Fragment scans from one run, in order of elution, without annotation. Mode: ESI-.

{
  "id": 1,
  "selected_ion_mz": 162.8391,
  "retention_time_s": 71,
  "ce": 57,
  "ions": {"92.9957": 7, "118.9924": 10, "119.0499": 6, "162.8391": 1000}
}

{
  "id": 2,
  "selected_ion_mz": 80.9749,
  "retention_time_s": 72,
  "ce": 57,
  "ions": {"55.4548": 882, "56.1009": 984, "56.8163": 900, "59.6313": 994, "64.4228": 1000}
}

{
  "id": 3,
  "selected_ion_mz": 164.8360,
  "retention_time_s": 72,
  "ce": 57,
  "ions": {"79.9570": 10, "104.9173": 8, "164.8361": 1000}
}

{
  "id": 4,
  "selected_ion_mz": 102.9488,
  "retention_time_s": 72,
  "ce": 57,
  "ions": {"57.3379": 277, "57.8677": 276, "87.9254": 1000, "95.2955": 244}
}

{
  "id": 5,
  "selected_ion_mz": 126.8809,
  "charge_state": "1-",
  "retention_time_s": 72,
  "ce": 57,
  "ions": {"85.7721": 78, "126.8811": 1000}
}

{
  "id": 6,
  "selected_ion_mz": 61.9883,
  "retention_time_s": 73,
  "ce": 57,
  "ions": {"61.9883": 1000}
}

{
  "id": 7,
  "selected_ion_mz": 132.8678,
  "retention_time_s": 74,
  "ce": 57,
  "ions": {"115.9204": 19, "132.8679": 1000}
}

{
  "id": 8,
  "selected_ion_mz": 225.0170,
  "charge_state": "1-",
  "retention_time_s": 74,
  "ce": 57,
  "ions": {"92.9959": 986, "96.9600": 1000, "128.9960": 650, "171.8217": 487, "177.0442": 490, "204.9897": 590}
}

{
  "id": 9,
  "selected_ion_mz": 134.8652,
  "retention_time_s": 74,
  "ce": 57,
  "ions": {"94.0437": 14, "134.8653": 1000}
}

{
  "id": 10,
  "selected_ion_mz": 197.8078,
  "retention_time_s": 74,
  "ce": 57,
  "ions": {"61.9881": 70, "160.8420": 380, "162.8391": 1000, "197.8080": 660}
}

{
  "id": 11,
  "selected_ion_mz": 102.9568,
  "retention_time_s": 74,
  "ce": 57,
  "ions": {"50.3416": 217, "50.7414": 219, "52.4142": 253, "87.9252": 1000, "93.5335": 227}
}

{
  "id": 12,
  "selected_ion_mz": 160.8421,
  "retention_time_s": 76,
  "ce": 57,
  "ions": {"160.8091": 18, "160.8421": 1000, "160.8845": 12}
}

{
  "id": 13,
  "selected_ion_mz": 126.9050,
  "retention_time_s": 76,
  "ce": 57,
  "ions": {"126.8758": 14, "126.9049": 1000, "126.9277": 22}
}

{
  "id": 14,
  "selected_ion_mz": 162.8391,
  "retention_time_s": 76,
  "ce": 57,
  "ions": {"86.1144": 6, "92.9957": 22, "104.9149": 5, "118.9921": 26, "119.0499": 8, "162.8391": 1000}
}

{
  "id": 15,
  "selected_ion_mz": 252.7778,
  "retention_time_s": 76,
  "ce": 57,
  "ions": {"126.9050": 1000, "252.7778": 389}
}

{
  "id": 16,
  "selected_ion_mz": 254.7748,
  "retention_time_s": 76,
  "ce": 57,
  "ions": {"126.9049": 1000, "254.7747": 381}
}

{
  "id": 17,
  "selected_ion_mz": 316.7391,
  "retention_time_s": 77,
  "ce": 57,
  "ions": {"99.9256": 11, "126.8811": 14, "126.9049": 493, "316.7390": 1000}
}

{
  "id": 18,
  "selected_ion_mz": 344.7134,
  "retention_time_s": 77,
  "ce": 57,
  "ions": {"99.9259": 30, "126.9049": 1000, "344.7135": 442}
}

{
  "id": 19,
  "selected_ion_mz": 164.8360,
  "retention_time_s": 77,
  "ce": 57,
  "ions": {"115.9344": 9, "132.1037": 10, "164.8361": 1000}
}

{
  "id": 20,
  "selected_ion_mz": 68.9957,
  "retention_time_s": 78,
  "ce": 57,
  "ions": {"68.9957": 1000}
}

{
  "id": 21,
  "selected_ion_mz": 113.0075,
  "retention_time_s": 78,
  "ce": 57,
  "ions": {"68.9957": 1000}
}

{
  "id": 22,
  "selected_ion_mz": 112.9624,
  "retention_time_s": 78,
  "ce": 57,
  "ions": {"68.9957": 1000}
}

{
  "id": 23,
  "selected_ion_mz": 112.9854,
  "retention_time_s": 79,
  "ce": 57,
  "ions": {"68.9957": 1000, "112.9856": 35}
}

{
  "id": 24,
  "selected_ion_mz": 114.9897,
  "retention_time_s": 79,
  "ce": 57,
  "ions": {"68.9957": 1000, "69.9991": 32, "114.9897": 37}
}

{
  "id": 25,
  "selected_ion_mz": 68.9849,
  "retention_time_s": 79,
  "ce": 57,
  "ions": {"68.9957": 1000}
}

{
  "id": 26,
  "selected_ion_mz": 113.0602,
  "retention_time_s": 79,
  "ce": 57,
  "ions": {"68.9957": 1000}
}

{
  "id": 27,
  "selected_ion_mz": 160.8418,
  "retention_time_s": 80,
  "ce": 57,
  "ions": {"86.8905": 8, "137.9463": 7, "160.8421": 1000}
}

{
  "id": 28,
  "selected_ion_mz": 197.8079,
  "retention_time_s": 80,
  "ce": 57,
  "ions": {"61.9882": 74, "68.9957": 45, "103.9764": 68, "112.9857": 47, "160.8420": 375, "162.8390": 1000, "197.8079": 560}
}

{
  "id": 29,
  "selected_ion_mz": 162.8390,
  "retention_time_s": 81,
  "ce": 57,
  "ions": {"92.9957": 17, "118.9925": 22, "162.8391": 1000}
}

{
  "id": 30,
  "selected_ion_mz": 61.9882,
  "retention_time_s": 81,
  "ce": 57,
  "ions": {"61.9882": 1000}
}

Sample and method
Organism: Homo sapiens; Rickettsia parkeri
Mass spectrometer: Thermo Q Exactive HF hybrid Orbitrap
Study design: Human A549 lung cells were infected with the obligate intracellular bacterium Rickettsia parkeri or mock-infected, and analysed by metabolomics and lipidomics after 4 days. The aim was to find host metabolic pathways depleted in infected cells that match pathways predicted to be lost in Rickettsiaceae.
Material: A549 cells
Treatment: Rickettsia parkeri infection
Time: 4 days
Strain: A549
This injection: genotype: Rickettsia parkeri & human
Title: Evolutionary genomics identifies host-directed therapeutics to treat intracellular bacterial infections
